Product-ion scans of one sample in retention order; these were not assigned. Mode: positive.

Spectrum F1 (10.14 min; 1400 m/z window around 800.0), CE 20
481.164 13
481.137 16
339.149 58
339.128 31
339.106 13
177.070 100
163.054 93

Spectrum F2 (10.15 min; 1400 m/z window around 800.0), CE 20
481.191 7
481.159 20
481.138 5
340.168 19
340.154 15
340.136 9
339.161 49
339.146 52
339.124 39
339.098 9
321.131 30
177.072 93
163.052 100

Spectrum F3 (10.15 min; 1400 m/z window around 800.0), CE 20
340.174 28
340.152 38
340.136 10
340.123 17
339.152 89
339.132 70
339.103 12
319.114 29
319.089 5
177.073 90
163.053 100

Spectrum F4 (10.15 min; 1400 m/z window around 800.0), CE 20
340.163 16
340.143 24
340.132 11
339.195 5
339.150 100
339.120 36
339.094 5
321.149 21
321.128 26
177.073 75
163.055 67

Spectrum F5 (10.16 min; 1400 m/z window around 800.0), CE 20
340.193 7
340.167 21
340.134 12
339.150 100
339.122 48
339.101 6
321.152 14
321.137 13
177.070 76
163.054 83

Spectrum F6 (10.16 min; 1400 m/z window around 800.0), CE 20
340.171 12
340.153 18
340.128 6
339.199 4
339.181 13
339.158 69
339.139 64
339.098 9
321.173 4
321.148 22
321.132 11
177.069 100
163.056 43

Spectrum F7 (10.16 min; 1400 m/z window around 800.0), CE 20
417.187 5
417.167 12
417.159 12
340.166 15
340.142 24
340.131 17
340.116 9
339.199 5
339.151 74
321.144 18
321.123 7
177.070 100
163.065 31
163.053 76

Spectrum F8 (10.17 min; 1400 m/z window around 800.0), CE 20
340.148 12
340.139 12
339.167 29
339.144 38
339.098 4
321.150 5
321.137 5
321.124 9
177.073 100
163.057 42

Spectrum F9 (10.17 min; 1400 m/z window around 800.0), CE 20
340.148 11
340.131 9
339.191 8
339.160 26
339.141 32
339.110 9
321.152 4
321.132 10
321.110 7
177.070 100
163.053 52

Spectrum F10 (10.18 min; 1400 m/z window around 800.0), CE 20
1407.466 9
339.184 7
339.153 26
339.132 14
339.112 7
339.091 4
177.072 100
163.054 67

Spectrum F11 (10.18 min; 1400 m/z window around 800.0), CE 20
339.182 4
339.163 12
339.144 13
339.126 11
177.070 100
163.055 42

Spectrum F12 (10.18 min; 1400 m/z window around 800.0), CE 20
339.151 22
339.131 16
339.111 3
177.072 100
163.055 62

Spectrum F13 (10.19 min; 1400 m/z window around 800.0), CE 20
339.172 10
339.154 7
339.137 9
177.071 100
163.056 58

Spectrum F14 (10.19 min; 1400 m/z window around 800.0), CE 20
339.183 3
339.166 7
339.148 13
339.126 3
178.072 11
177.072 100
177.048 10
163.057 67

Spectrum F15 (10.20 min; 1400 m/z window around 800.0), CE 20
177.070 100
163.054 49

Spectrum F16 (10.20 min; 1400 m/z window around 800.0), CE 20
351.150 8
351.133 3
177.072 100
163.055 41

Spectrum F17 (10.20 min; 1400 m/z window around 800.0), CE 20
351.174 5
351.148 10
351.128 3
177.072 100
163.054 54

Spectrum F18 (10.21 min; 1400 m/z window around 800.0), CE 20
355.189 6
355.177 7
351.148 11
351.130 2
177.070 100
163.054 53

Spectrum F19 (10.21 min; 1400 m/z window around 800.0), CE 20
351.150 9
351.123 4
177.072 100
163.055 54

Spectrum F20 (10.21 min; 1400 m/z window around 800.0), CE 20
178.086 8
178.075 12
177.071 100
163.053 60

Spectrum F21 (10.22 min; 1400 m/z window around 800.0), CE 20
351.159 4
351.140 4
178.073 14
177.070 100
163.075 5
163.060 34
163.052 37

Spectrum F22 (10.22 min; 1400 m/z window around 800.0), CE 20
178.075 12
177.072 100
163.054 64

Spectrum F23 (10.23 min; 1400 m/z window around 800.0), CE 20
423.138 6
423.108 4
178.077 16
177.072 100
163.055 55

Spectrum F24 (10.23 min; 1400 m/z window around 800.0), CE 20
423.138 8
423.124 4
178.092 2
178.081 15
178.075 15
177.071 100
164.053 9
163.055 52

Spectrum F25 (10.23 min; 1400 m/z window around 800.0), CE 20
617.210 3
617.177 2
423.143 4
178.076 16
177.072 100
163.055 58
163.035 4

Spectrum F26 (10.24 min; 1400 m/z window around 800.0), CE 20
423.148 3
423.127 2
178.075 12
177.072 100
163.053 66

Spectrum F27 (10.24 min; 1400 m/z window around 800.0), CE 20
617.178 3
178.075 14
177.070 100
163.054 59
163.034 5

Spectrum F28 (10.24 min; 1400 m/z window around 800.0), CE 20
617.209 5
423.143 6
178.075 13
177.071 100
164.054 10
163.053 71

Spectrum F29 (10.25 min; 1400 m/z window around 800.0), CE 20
617.227 3
617.199 2
455.147 5
423.137 5
423.124 5
178.073 9
177.070 100
164.058 8
163.055 54

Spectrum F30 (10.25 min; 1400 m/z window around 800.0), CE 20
423.144 3
423.128 3
178.075 10
177.072 100
163.055 60

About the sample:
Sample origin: Centella asiatica
Mass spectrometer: Waters Synapt-XS
Material: callus
Callus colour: white
Treatment: white fluorescent light
Extract: methanol
Method: HSS T3 C18 reversed phase, positive ESI, Synapt XS
This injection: sample source: Centella callus
Title: Reprogramming the metabolome of Centella asiatica (L.) Urban callus: Profiling of newly synthesized cryptic anthocyanins triggered by LED light exposure
